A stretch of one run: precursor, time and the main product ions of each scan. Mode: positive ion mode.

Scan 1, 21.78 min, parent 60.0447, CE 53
large, over 33%:
60.081
small, up to 8%:
60.045

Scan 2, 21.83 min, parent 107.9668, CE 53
large, over 33%:
54.957, 73.945, 92.002

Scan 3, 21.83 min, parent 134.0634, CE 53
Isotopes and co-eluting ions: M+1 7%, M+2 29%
large, over 33%:
59.991, 88.022, 134.063
medium, 8 to 33%:
106.032, 119.107

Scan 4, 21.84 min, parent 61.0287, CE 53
large, over 33%:
61.029
medium, 8 to 33%:
59.320

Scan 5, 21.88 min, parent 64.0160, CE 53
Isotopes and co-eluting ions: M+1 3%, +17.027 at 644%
large, over 33%:
54.232, 64.019

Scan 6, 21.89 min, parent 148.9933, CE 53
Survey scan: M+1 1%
large, over 33%:
51.964, 69.991, 107.967

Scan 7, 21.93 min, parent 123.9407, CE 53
large, over 33%:
54.031, 71.941, 82.946

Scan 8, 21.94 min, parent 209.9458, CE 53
large, over 33%:
51.339, 54.160, 57.205, 71.574, 90.407, 92.001, 113.013, 129.324

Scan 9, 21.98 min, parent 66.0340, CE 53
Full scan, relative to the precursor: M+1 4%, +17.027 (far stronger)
large, over 33%:
66.034
small, up to 8%:
61.293

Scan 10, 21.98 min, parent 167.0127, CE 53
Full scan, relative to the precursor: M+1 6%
large, over 33%:
51.632, 55.376, 86.760, 89.124, 92.000, 97.794, 116.863, 133.592, 143.545

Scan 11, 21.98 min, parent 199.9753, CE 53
large, over 33%:
50.666, 59.632, 78.536, 90.977, 141.221, 164.124, 169.690

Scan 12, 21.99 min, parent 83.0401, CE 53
large, over 33%:
83.060
medium, 8 to 33%:
82.535

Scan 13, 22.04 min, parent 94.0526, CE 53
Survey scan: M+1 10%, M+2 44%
large, over 33%:
51.572, 52.019, 54.369, 60.753, 79.350, 92.005

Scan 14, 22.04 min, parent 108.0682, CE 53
large, over 33%:
65.101, 65.175, 65.631, 78.290, 94.377

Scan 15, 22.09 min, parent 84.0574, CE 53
large, over 33%:
56.050, 84.056
medium, 8 to 33%:
55.069

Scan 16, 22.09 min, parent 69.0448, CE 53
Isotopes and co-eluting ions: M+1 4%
large, over 33%:
69.045
small, up to 8%:
52.214

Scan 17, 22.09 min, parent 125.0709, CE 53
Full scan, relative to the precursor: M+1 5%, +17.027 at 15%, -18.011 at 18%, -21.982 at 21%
large, over 33%:
83.060, 92.002, 125.071

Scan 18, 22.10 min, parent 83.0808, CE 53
large, over 33%:
57.701, 58.284

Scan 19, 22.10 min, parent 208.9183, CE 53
large, over 33%:
67.934, 79.952, 83.885, 84.960, 92.004, 96.127, 145.009, 159.017, 169.817

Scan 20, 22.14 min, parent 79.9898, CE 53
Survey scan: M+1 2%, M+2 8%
large, over 33%:
55.698, 57.260, 58.589, 67.674, 77.709

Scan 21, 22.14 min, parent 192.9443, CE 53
large, over 33%:
53.177, 59.295, 61.703, 68.389, 79.616, 100.890, 124.039, 137.641

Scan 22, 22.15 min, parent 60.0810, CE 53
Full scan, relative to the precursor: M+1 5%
large, over 33%:
60.081
medium, 8 to 33%:
60.045
small, up to 8%:
60.056

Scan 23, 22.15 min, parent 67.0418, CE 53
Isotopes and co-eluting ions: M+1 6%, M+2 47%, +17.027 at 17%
large, over 33%:
51.022, 51.768, 52.001, 67.042

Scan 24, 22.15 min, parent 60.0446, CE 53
large, over 33%:
60.081
small, up to 8%:
60.045, 60.056

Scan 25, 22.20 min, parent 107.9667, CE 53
large, over 33%:
74.921, 92.003

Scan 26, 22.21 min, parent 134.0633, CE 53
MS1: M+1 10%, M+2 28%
large, over 33%:
88.022, 92.004, 134.063
medium, 8 to 33%:
66.992, 106.964

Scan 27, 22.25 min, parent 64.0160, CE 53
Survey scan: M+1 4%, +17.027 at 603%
large, over 33%:
64.019
medium, 8 to 33%:
50.609

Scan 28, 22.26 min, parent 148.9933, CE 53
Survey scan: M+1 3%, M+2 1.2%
large, over 33%:
67.892, 84.062, 88.629, 107.966

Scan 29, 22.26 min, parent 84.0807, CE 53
large, over 33%:
84.081
medium, 8 to 33%:
56.050

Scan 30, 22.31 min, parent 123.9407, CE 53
large, over 33%:
83.061, 114.864

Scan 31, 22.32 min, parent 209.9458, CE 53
large, over 33%:
52.454, 53.948, 62.170, 84.674, 92.000, 106.004, 141.265, 204.435, 206.425

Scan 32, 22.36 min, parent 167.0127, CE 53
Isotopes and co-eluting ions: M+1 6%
large, over 33%:
65.096, 84.960, 92.001, 92.006, 113.071

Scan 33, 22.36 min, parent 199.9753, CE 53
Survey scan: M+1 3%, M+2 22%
large, over 33%:
52.974, 79.331, 111.266, 144.221, 155.192

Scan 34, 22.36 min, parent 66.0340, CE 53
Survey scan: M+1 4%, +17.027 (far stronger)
large, over 33%:
66.034
small, up to 8%:
51.910

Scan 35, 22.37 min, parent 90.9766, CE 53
large, over 33%:
73.084

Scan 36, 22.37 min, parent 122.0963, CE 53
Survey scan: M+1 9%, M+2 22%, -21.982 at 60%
large, over 33%:
122.097
medium, 8 to 33%:
73.951

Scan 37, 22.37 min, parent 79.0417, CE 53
large, over 33%:
52.019, 63.998
medium, 8 to 33%:
61.011
small, up to 8%:
54.702, 56.093, 67.805

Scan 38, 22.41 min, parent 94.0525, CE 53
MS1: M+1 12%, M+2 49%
large, over 33%:
52.631, 53.760, 57.935, 74.539, 84.717, 87.450, 91.742

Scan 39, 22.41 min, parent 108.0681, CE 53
large, over 33%:
58.896, 58.917, 86.030

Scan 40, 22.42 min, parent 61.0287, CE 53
large, over 33%:
61.029, 61.040, 61.085

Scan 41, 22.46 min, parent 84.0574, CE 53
large, over 33%:
56.050, 84.056

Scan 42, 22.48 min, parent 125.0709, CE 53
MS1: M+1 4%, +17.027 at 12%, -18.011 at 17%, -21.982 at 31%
large, over 33%:
125.071
medium, 8 to 33%:
53.945, 65.034, 83.060, 86.091, 88.915, 92.000, 104.986

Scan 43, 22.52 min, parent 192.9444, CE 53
large, over 33%:
73.882, 76.018, 91.978, 147.116

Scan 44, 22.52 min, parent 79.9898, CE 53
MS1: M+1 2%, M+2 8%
large, over 33%:
53.022, 53.521, 63.314

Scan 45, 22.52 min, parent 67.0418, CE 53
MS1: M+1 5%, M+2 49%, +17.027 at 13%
large, over 33%:
59.314, 61.560, 62.715

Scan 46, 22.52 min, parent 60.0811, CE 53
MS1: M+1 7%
large, over 33%:
60.081
small, up to 8%:
60.045, 60.056

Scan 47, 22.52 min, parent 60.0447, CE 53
large, over 33%:
60.081
small, up to 8%:
60.045, 60.056

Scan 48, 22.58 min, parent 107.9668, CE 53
large, over 33%:
59.072, 92.001, 101.901

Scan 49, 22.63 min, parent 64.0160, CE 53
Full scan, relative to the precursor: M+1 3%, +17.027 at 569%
large, over 33%:
63.792, 64.019

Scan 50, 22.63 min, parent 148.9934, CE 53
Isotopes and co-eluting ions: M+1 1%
large, over 33%:
50.807, 72.133, 92.002, 93.955, 107.967, 113.832

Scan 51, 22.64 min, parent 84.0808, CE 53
large, over 33%:
84.081
medium, 8 to 33%:
56.050

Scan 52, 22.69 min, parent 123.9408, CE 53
large, over 33%:
67.894, 83.060, 92.004, 108.964

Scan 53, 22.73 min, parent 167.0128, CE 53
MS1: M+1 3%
large, over 33%:
108.936, 131.021, 158.556

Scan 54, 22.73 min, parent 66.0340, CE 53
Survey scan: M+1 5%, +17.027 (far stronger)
large, over 33%:
66.034
small, up to 8%:
59.832, 64.310

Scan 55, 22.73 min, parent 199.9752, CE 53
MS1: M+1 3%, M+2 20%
large, over 33%:
56.565, 64.968, 76.829, 84.344, 90.977, 92.000, 99.529, 101.505, 104.180, 145.785

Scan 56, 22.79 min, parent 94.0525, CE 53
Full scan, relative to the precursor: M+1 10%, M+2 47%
large, over 33%:
52.820, 55.014, 63.067, 71.621

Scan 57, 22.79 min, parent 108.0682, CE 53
large, over 33%:
53.464, 55.335, 58.382, 59.121, 61.143, 62.019, 70.698

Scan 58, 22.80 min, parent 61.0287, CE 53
large, over 33%:
61.029
medium, 8 to 33%:
50.773

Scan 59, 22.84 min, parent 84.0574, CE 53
large, over 33%:
56.050, 78.993, 84.056

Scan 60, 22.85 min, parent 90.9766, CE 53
large, over 33%:
58.764, 65.373, 66.458, 70.791, 73.084, 78.684

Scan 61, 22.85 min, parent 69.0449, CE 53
large, over 33%:
69.045
small, up to 8%:
60.982

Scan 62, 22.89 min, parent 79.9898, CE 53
large, over 33%:
55.013, 56.918, 59.452, 64.023, 71.284

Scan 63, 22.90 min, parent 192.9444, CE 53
large, over 33%:
68.735, 71.142, 81.945, 98.462, 115.046, 144.468

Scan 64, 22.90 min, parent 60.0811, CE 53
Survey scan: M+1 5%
large, over 33%:
60.081
medium, 8 to 33%:
60.045
small, up to 8%:
60.056

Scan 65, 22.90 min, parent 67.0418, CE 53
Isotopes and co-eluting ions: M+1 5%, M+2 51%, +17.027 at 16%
large, over 33%:
61.906, 62.262

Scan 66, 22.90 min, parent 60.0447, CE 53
large, over 33%:
60.081
small, up to 8%:
60.045

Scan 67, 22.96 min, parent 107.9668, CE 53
large, over 33%:
55.966, 56.060, 92.000

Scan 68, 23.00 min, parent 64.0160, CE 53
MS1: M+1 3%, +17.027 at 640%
large, over 33%:
54.600, 64.018

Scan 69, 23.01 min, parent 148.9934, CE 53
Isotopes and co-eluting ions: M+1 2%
large, over 33%:
51.271, 51.383, 55.507, 99.984, 104.066, 107.966

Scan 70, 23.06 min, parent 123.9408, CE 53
large, over 33%:
106.982

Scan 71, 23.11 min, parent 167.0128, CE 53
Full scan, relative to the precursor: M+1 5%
large, over 33%:
56.189, 67.586, 68.277, 69.288, 144.666

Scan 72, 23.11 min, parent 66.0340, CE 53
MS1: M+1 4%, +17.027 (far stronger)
large, over 33%:
66.034
small, up to 8%:
56.656, 57.443, 63.165

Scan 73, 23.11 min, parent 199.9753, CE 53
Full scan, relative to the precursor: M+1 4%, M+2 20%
large, over 33%:
64.088, 71.892, 100.120, 181.879

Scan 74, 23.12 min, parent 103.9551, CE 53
large, over 33%:
58.065, 60.081, 62.060, 87.044
medium, 8 to 33%:
63.887

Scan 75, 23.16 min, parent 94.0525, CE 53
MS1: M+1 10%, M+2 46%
large, over 33%:
52.019, 54.122, 64.202, 79.120, 87.660, 94.053

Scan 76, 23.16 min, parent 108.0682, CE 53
large, over 33%:
50.600, 55.799, 62.893, 67.669

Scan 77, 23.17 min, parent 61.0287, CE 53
large, over 33%:
61.084
medium, 8 to 33%:
61.029, 61.040, 61.078, 61.524

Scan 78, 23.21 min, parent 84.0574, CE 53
large, over 33%:
56.050, 69.063, 84.056

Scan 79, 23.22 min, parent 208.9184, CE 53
large, over 33%:
61.887, 84.959, 102.022, 126.026, 128.151

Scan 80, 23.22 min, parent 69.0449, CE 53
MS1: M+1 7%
large, over 33%:
69.045
small, up to 8%:
57.759

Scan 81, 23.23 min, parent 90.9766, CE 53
large, over 33%:
58.872, 67.411, 73.084, 75.485

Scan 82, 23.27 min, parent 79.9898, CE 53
large, over 33%:
57.233, 58.166

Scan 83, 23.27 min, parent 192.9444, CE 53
large, over 33%:
71.507, 85.791, 88.345, 120.249, 158.195, 166.765

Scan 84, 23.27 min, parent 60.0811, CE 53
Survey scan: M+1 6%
large, over 33%:
60.081
medium, 8 to 33%:
60.045
small, up to 8%:
60.056

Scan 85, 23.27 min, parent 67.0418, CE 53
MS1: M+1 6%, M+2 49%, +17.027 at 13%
large, over 33%:
66.034, 67.029
medium, 8 to 33%:
67.472

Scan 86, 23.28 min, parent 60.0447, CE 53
large, over 33%:
60.081
small, up to 8%:
60.045

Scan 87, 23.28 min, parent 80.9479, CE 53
large, over 33%:
54.034
medium, 8 to 33%:
53.998

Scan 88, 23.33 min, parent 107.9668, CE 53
large, over 33%:
63.010, 92.003

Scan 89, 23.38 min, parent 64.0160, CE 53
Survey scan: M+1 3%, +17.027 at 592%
large, over 33%:
64.018

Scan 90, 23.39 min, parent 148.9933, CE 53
large, over 33%:
52.693, 52.747, 114.007, 117.432, 126.556, 144.616

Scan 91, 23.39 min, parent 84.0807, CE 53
large, over 33%:
56.050, 84.081

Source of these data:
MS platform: Thermo Q Exactive Orbitrap
Study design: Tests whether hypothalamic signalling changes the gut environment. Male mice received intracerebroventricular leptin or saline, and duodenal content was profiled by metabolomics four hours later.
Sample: run type: blank
Title: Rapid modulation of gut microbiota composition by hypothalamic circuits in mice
